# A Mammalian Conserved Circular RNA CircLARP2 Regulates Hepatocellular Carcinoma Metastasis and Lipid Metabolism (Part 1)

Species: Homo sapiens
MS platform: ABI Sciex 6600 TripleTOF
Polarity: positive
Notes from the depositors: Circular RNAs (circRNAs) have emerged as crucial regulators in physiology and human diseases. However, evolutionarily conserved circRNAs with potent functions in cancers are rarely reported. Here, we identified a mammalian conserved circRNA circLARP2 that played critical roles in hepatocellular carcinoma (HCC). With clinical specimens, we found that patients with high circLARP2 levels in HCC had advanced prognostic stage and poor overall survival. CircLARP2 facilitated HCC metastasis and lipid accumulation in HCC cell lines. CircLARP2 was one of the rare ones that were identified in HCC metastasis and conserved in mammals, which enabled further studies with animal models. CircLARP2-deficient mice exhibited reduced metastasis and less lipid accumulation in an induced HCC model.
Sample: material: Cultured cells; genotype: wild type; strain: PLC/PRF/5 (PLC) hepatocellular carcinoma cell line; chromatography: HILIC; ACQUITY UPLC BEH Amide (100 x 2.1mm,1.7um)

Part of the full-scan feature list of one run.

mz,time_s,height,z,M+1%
415.210,61,8.4e6,-,-
350.208,61,2.3e6,-,-
342.263,61,1.6e6,-,-
260.258,62,3.0e6,-,-
460.268,63,9.4e6,1,39
348.310,63,8.5e6,-,-
461.228,63,4.2e6,-,-
341.285,65,7.3e6,-,-
428.334,65,3.7e6,-,-
344.279,66,6.3e6,-,-
277.282,66,4.8e6,-,-
356.255,66,3.3e6,-,-
300.289,66,1.3e7,-,-
359.182,66,7.2e6,-,-
296.255,67,1.3e7,-,-
577.507,67,5.1e6,-,-
217.966,67,4.4e6,-,-
334.294,68,1.2e7,-,-
445.255,68,7.3e6,-,-
303.172,68,4.5e6,-,-
212.237,68,3.8e6,-,-
244.263,69,1.3e7,-,-
316.283,69,3.5e6,-,-
209.096,69,2.4e6,-,-
291.271,70,9.3e6,-,-
217.962,70,3.2e6,-,-
242.247,70,3.2e6,-,-
200.237,70,3.1e6,-,-
302.268,71,1.7e6,-,-
261.221,71,2.3e6,-,-
304.299,72,1.1e7,1,29
318.239,72,5.7e6,-,-
286.310,72,1.1e7,1,20
278.247,72,4.2e6,-,-
370.294,72,3.3e6,-,-
332.315,72,2.9e6,-,-
294.242,72,2.0e6,-,-
363.278,73,3.2e6,1,29
277.215,73,1.6e6,-,-
254.247,75,2.2e7,1,16
